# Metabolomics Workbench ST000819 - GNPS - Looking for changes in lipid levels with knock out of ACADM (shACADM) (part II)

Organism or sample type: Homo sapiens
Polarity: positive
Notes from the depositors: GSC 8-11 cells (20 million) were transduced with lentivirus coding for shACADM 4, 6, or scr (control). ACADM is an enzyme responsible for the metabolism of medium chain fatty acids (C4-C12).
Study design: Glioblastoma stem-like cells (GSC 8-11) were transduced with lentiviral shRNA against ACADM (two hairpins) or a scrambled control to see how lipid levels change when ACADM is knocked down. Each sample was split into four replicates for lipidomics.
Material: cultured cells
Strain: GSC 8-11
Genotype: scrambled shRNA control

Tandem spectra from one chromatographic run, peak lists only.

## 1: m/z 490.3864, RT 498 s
100.1119|472
165.0896|147
207.1028|471
361.3051|44
417.3757|54
455.3269|100
473.2792|57
473.3972|999
490.3856|999

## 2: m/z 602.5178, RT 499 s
59.0683|11
88.0777|14
88.1129|202
252.2656|15
385.3157|19
602.5173|999

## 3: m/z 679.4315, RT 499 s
289.1518|43
399.1121|67
455.1719|99
455.1948|54
511.2428|974
538.5223|59
567.3098|280
616.5948|104
621.5198|63
623.3651|598
634.6229|85
644.5583|64
679.4240|999

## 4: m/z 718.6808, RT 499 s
184.0734|134
323.3048|56
341.3032|63
342.3023|98
350.3499|41
577.5139|488
603.5360|999
683.6018|448
701.5024|139

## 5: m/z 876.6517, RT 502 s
690.6516|19
691.6478|193
735.6268|321
789.6158|20
817.6071|18
876.6570|999

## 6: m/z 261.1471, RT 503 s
88.1128|79
98.9754|999
99.9758|123
99.9799|202
140.0027|218
141.0053|249
141.0376|75
141.0477|124
144.1588|151
158.9999|298
159.0345|291
159.9983|386
160.0091|132
160.0397|199
177.1091|56
201.0289|119
201.1208|89
219.1716|124
226.1887|221
244.1811|131

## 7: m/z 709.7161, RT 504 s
59.0633|22
88.1129|227
264.2675|39
586.5919|17
604.5964|207
622.6119|89
630.6255|13
632.6270|31
650.6331|9
709.7122|999

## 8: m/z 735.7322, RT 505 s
88.1138|372
264.2681|47
612.6044|22
630.6183|332
648.6255|142
735.7299|999

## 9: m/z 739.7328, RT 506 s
86.0981|27
89.1182|32
118.1227|660
604.5972|100
624.5064|48
654.6277|37
654.6530|37
670.5995|37
670.6332|49
671.5857|37
739.7271|999

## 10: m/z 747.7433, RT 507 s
264.2683|148
431.3399|43
606.5450|43
612.5988|44
630.6165|999
648.6231|367
747.7325|314

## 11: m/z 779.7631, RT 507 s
132.1380|999
744.6219|150
779.7574|777

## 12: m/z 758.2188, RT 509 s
147.0657|13
207.0315|11
221.0842|28
266.9991|7
281.0503|143
295.1020|7
326.9654|10
341.0170|63
355.0677|50
415.0349|47
429.0875|85
503.1042|130
741.1853|6
758.2181|999

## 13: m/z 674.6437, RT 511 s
262.2534|63
264.2680|185
290.2847|67
638.6257|112
656.6344|999
657.5833|57
674.6377|748

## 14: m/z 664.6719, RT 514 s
59.0633|273
88.1144|43
132.1349|59
495.2672|68
496.2754|86
549.4877|999
552.3205|85
552.3408|71
577.4194|59
608.3927|213
628.6265|72
629.5112|83
629.5367|180
646.6298|278
647.4449|46
647.5503|179
647.6598|72
647.6936|47

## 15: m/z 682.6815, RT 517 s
59.0634|94
264.2741|12
284.2900|9
496.2732|12
553.3541|21
601.5867|13
609.3967|45
619.6205|80
636.6522|23
637.6158|10
665.4592|155
665.5862|10
682.6807|999

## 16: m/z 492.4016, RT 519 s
102.1289|999
251.0438|41
307.1106|52
363.1719|156
419.2391|118
475.2964|211
492.4077|633

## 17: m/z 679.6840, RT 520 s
59.0641|42
88.1086|17
88.1163|20
118.1237|20
132.1324|28
133.0831|14
511.2401|69
564.5040|22
564.5543|22
581.5399|74
592.4059|45
592.4224|45
623.3571|38
661.6675|84
662.5800|16
679.6820|999

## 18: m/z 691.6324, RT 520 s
59.0636|25
88.1141|7
413.2736|10
576.4738|8
576.5052|103
661.6296|6
661.6640|12
673.6667|8
674.4922|16
691.6405|999

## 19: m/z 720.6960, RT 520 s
59.0638|98
184.0726|58
423.3383|78
579.5344|259
603.5336|32
605.5511|651
621.6340|66
685.5853|43
703.5209|57
703.6196|32
720.6895|999

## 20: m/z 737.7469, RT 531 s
88.1134|421
264.2684|62
614.6218|28
632.6341|365
650.6442|163
737.7480|999

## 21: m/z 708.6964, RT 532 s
59.0640|326
264.2675|23
632.6315|121
650.6439|28
706.4254|16
708.6944|999

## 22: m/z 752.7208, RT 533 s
102.1280|237
264.2676|49
632.6343|185
633.6378|149
635.6412|46
650.6467|50
651.6471|77
711.3774|999

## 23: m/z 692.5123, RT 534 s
59.0627|51
577.5169|999
675.4935|45
692.5196|315

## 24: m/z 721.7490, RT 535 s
59.0633|22
88.1128|301
184.0732|15
264.2680|18
313.2766|14
314.2710|18
339.2903|21
340.2988|15
397.2726|56
421.3672|15
448.3768|17
580.5300|23
606.5571|126
634.6454|144
658.6476|66
676.6529|47
686.6190|61
704.6233|33
721.7530|999

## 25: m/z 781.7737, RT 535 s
132.1378|999
746.6210|66
781.7745|964

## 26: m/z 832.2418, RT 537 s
184.0731|79
221.0830|34
281.0531|56
295.1043|9
341.0195|21
355.0672|198
415.0374|23
429.0889|32
503.1062|32
577.1143|9
577.1383|9
832.2371|999

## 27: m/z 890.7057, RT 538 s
184.0742|39
389.3061|71
415.3228|26
502.4030|53
749.6773|43
832.7097|498
890.6925|999

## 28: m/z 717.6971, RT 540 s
59.0630|45
184.0727|27
350.3468|21
430.3679|7
547.4585|9
573.4963|9
575.4939|11
601.5052|7
602.5220|26
687.6810|5
699.5982|5
700.5911|102
717.6894|999

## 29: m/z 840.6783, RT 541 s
184.0712|9
339.2896|89
365.3085|33
393.3387|17
462.2927|10
476.3820|25
502.4013|77
567.4647|10
655.5652|216
677.6343|18
699.6640|84
763.5054|24
775.5435|18
782.5693|20
793.5510|14
840.6793|999

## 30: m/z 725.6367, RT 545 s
59.0637|92
74.0986|13
88.1144|8
149.1347|12
177.1727|6
204.1800|9
215.1841|5
242.1945|9
335.1322|11
388.3239|5
407.3742|9
408.3676|6
413.2735|11
425.3686|13
426.3798|27
605.5432|14
627.4905|9
627.5280|27
648.6572|18
652.6315|11
652.6665|68
680.6710|9
690.4788|16
690.6418|29
708.3971|7
708.5267|9
708.6415|64
725.6390|999
